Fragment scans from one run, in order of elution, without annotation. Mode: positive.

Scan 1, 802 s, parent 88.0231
(86.007,999)

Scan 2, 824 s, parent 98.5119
(87.003,999); (95.015,127); (96.008,838)

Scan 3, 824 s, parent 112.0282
(79.019,23); (83.999,21); (84.015,160); (88.003,26);
(89.002,49); (90.015,64); (90.946,31); (93.021,330);
(94.000,43); (94.017,18); (97.010,148); (98.008,44);
(99.021,269); (99.856,23); (100.014,86); (100.992,18);
(102.029,27); (103.024,51); (106.018,52); (109.015,58);
(110.017,30); (112.028,999)

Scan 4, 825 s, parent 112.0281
(75.010,46); (78.999,19); (79.015,18); (79.994,16);
(84.016,77); (88.020,14); (89.003,60); (90.017,54);
(90.947,20); (93.020,448); (97.011,97); (98.010,19);
(99.020,194); (100.012,47); (102.026,15); (103.020,44);
(106.013,43); (106.027,32); (107.012,14); (110.013,15);
(112.028,999)

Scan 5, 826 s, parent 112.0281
(75.009,21); (75.047,13); (79.015,15); (84.017,48);
(87.005,12); (88.003,12); (88.022,39); (90.015,71);
(93.020,314); (96.004,14); (97.008,77); (97.029,16);
(98.005,32); (99.020,192); (100.010,23); (102.025,42);
(106.029,27); (107.010,12); (108.031,19); (109.019,19);
(110.017,22); (112.028,999)

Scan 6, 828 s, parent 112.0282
(75.013,21); (79.018,14); (84.015,102); (86.009,20);
(87.937,11); (88.007,28); (88.022,42); (89.000,12);
(90.017,28); (93.020,300); (97.009,35); (97.027,38);
(99.021,86); (100.012,48); (100.031,22); (102.010,14);
(103.024,32); (106.027,35); (107.014,18); (109.014,39);
(110.012,35); (112.028,999)

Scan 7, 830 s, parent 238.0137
(115.954,143); (127.967,118); (145.962,173); (147.977,139);
(151.976,139); (163.979,139); (164.003,303); (164.987,443);
(165.996,156); (177.013,358); (177.994,999); (183.989,135);
(191.000,308); (191.989,131); (195.016,358); (196.969,139);
(213.923,325); (216.115,135); (219.936,131); (222.966,122);
(234.987,148); (235.088,135)

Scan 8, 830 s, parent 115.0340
(74.941,255); (84.016,303); (87.005,245); (88.945,225);
(88.966,245); (90.946,734); (92.942,313); (95.018,274);
(100.942,166); (105.029,303); (108.958,431); (112.028,597);
(113.016,294); (115.038,999)

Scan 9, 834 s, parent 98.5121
(77.002,70); (77.999,72); (87.005,999); (90.941,57);
(95.011,46); (96.009,841); (96.059,70)

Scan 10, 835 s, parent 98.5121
(74.953,37); (78.001,43); (86.008,28); (87.004,999);
(87.032,45); (87.093,54); (87.115,37); (88.022,45);
(88.953,22); (90.947,71); (96.009,982)

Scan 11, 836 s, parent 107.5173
(80.991,100); (82.982,209); (87.007,323); (93.020,999);
(94.025,148); (95.012,253); (102.023,179)

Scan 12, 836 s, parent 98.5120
(77.998,77); (86.006,56); (87.004,999); (88.022,33);
(90.933,28); (90.949,96); (95.012,109); (95.983,40);
(96.008,549)

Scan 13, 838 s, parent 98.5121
(77.998,33); (85.984,31); (86.004,112); (87.004,999);
(88.001,63); (90.948,49); (95.013,48); (96.009,736)

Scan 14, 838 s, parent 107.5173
(84.017,171); (86.000,207); (87.003,201); (93.020,999);
(95.011,319); (96.011,343); (97.952,100); (104.017,236)

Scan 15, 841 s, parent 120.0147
(87.950,42); (88.954,72); (90.947,183); (92.001,42);
(96.994,84); (97.957,126); (100.953,81); (105.014,129);
(108.015,195); (111.008,78); (111.967,54); (114.016,102);
(116.965,213); (120.017,999)

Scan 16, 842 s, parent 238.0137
(115.954,169); (129.978,114); (131.001,102); (155.981,152);
(163.975,119); (164.000,123); (164.985,999); (165.994,288);
(177.984,254); (181.984,152); (188.985,186); (189.993,157);
(195.002,102); (207.990,284); (209.013,212); (210.930,119);
(212.989,182); (213.939,119); (216.973,148); (220.999,157);
(234.985,106); (238.011,406)

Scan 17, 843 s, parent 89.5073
(77.997,49); (86.007,83); (86.506,117); (87.004,999);
(87.505,93)

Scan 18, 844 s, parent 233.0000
(113.965,125); (121.974,73); (144.958,113); (145.965,91);
(147.999,82); (148.991,225); (151.974,80); (161.955,109);
(162.970,158); (162.993,78); (163.009,73); (163.980,198);
(164.984,560); (168.910,67); (168.947,113); (190.983,285);
(191.974,327); (192.980,999); (193.985,105); (206.996,76);
(209.983,142); (219.939,82)

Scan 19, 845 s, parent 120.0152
(90.947,91); (93.022,86); (96.004,66); (101.009,113);
(102.951,88); (104.950,58); (107.005,80); (108.015,55);
(111.008,83); (111.967,50); (114.968,88); (116.013,52);
(116.961,36); (120.016,999)

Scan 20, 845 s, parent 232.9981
(113.963,77); (115.959,96); (136.956,70); (144.955,98);
(145.966,230); (146.976,144); (146.998,72); (148.990,180);
(162.971,187); (163.976,86); (164.985,233); (180.975,86);
(190.982,115); (191.974,353); (192.979,999); (193.980,118);
(194.945,120); (202.975,108); (203.128,79); (208.967,151);
(209.983,315); (210.977,98)

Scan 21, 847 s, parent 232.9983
(116.965,115); (136.953,121); (141.954,86); (143.990,112);
(148.990,142); (149.017,124); (161.964,121); (162.967,257);
(162.991,112); (164.985,659); (167.966,103); (174.978,177);
(178.964,89); (190.961,89); (191.974,370); (192.979,999);
(196.963,86); (208.966,201); (209.979,603); (211.939,139);
(212.998,148); (217.946,92)

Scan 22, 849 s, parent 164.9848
(84.955,118); (104.961,127); (105.933,94); (109.028,137);
(113.966,113); (120.013,377); (125.984,94); (129.019,193);
(131.978,94); (145.049,104); (147.973,66); (157.987,66);
(162.008,189); (162.985,85); (164.985,999)

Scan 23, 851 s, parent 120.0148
(84.018,97); (102.017,66); (108.016,97); (109.964,38);
(111.007,38); (111.967,163); (114.017,167); (116.963,147);
(120.015,999)

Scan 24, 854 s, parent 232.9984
(115.954,109); (116.962,224); (144.960,340); (145.965,384);
(148.989,351); (149.990,127); (151.980,163); (157.990,130);
(160.952,166); (162.966,510); (162.990,141); (164.986,811);
(179.977,217); (180.982,185); (188.928,112); (188.969,127);
(190.973,174); (191.970,452); (192.980,999); (208.973,456);
(209.982,452); (210.993,130)

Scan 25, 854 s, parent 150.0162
(80.990,333); (96.993,266); (105.030,280); (120.003,467);
(121.965,226); (122.016,333); (125.021,533); (126.958,440);
(127.040,373); (127.966,266); (128.021,426); (131.003,546);
(131.916,253); (132.003,600); (132.103,733); (133.106,293);
(134.972,160); (135.010,413); (144.982,640); (146.026,213);
(150.018,999)

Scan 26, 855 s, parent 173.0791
(84.959,84); (112.028,108); (119.001,59); (125.989,80);
(128.983,217); (130.048,66); (130.966,140); (142.036,91);
(148.977,255); (149.984,80); (150.014,999); (150.947,73);
(151.966,63); (152.184,45); (153.955,70); (154.035,87);
(154.966,84); (157.976,98); (164.979,112); (165.005,80);
(167.053,98); (173.079,45)

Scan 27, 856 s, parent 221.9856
(97.967,286); (115.975,269); (117.058,154); (131.979,172);
(141.958,387); (146.974,154); (149.014,224); (157.968,167);
(159.969,999); (160.965,128); (160.996,110); (177.985,242);
(180.971,123); (180.992,119); (182.951,352); (182.986,603);
(192.982,198); (195.018,185); (198.969,295); (200.962,299);
(208.969,207); (216.981,533)

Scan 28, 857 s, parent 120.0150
(78.987,123); (88.999,45); (90.946,94); (96.999,58);
(100.971,159); (103.934,52); (105.004,133); (106.008,104);
(107.005,78); (108.014,78); (111.008,405); (116.960,178);
(120.013,999)

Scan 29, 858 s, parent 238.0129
(104.070,88); (116.962,97); (130.947,113); (148.992,104);
(163.978,154); (164.985,999); (175.962,88); (177.961,148);
(177.997,380); (178.983,107); (191.003,220); (193.012,88);
(202.998,104); (204.985,94); (206.997,116); (207.047,97);
(212.135,91); (213.918,88); (215.000,107); (216.983,101);
(231.936,204); (238.015,116)

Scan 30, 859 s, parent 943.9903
(114.026,47); (321.130,51); (384.871,49); (415.809,53);
(463.919,49); (599.344,58); (603.057,47); (635.774,56);
(661.005,51); (666.743,55); (698.186,70); (701.823,55);
(730.123,49); (734.027,51); (775.017,56); (775.342,53);
(780.139,51); (788.256,56); (790.020,62); (813.168,78);
(833.439,49); (943.994,999)

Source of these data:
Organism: Mus musculus
Instrument: maXis
Study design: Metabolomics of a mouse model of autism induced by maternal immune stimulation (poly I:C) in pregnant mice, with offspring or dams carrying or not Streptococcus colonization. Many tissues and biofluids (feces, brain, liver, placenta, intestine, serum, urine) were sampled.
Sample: treatment: saline, Streptococcus; material: liver
Dataset: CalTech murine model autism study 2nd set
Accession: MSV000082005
